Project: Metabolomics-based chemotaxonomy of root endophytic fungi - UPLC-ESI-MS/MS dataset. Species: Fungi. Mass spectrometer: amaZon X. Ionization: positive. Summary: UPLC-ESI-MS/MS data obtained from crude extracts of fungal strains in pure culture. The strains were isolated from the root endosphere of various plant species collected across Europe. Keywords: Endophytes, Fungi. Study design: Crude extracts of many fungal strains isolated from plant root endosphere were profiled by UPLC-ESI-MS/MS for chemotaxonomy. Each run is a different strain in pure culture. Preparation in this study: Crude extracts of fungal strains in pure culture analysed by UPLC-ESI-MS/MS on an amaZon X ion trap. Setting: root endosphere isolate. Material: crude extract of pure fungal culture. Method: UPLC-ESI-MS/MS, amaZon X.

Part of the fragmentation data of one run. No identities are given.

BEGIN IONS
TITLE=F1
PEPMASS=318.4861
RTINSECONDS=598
135.084 35
147.022 91
165.210 25
190.897 26
219.147 38
249.116 26
251.272 76
255.178 30
289.056 38
298.186 52
299.959 35
300.287 100
307.834 44
316.178 30
END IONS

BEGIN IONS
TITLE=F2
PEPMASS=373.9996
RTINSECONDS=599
144.111 7
175.140 7
217.111 8
229.083 8
239.189 11
257.139 22
271.170 8
273.206 7
299.163 59
300.161 11
354.185 100
355.224 32
356.227 53
357.165 8
END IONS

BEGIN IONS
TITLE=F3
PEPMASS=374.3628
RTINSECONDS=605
175.113 8
201.134 8
229.119 5
243.115 9
257.145 22
271.153 17
273.199 13
281.151 9
286.121 6
299.141 100
300.129 23
354.168 7
356.185 52
357.243 8
END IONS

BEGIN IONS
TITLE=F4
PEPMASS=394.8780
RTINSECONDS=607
166.062 17
179.935 62
227.070 31
268.094 61
269.167 46
321.167 100
348.260 19
349.037 21
350.130 22
358.160 18
359.036 21
368.123 33
376.186 59
378.195 54
END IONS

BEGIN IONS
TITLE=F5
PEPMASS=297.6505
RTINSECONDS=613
121.087 5
135.144 5
163.030 4
165.108 6
233.149 15
243.163 19
244.139 5
245.169 6
261.194 30
263.236 13
278.210 11
279.163 100
280.209 19
281.177 7
END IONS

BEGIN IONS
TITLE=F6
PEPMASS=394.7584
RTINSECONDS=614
146.046 2
161.959 16
163.990 29
179.980 100
181.067 5
206.019 5
268.120 2
269.200 3
281.101 3
310.151 3
350.167 3
361.143 3
376.172 52
377.188 11
END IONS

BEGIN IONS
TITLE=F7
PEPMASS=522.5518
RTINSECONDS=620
184.032 97
185.032 7
257.239 3
271.053 6
300.928 3
318.218 3
488.016 3
488.215 3
503.035 4
504.285 100
505.248 28
505.744 6
506.106 7
506.985 4
END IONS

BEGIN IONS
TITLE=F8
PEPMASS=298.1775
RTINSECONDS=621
111.134 9
135.116 9
149.121 10
151.115 8
165.157 12
179.179 17
207.148 9
233.218 9
245.176 72
261.162 9
263.187 100
279.177 16
280.227 58
281.174 22
END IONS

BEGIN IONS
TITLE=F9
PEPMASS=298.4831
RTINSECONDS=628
121.101 14
123.142 8
147.188 8
163.156 10
175.115 11
179.107 20
193.130 9
207.165 13
245.215 81
246.245 18
263.213 100
264.171 14
280.223 96
281.177 42
END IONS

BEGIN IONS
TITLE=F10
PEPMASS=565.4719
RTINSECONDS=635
293.082 33
294.093 6
295.100 41
296.129 6
349.162 10
445.203 64
446.181 19
447.187 7
505.212 100
506.214 27
507.175 5
546.191 23
547.195 15
548.240 6
END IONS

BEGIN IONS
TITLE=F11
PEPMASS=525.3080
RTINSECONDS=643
152.014 22
180.009 9
181.025 9
227.199 14
235.117 13
293.073 100
294.047 13
295.086 17
337.159 10
363.092 9
405.168 7
407.130 57
408.143 21
421.206 10
END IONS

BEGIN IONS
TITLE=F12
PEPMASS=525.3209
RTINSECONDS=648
152.014 43
180.066 7
181.031 11
235.007 7
277.105 7
293.084 100
294.058 20
295.089 17
337.084 15
361.093 11
363.172 12
393.130 28
407.164 20
421.145 26
END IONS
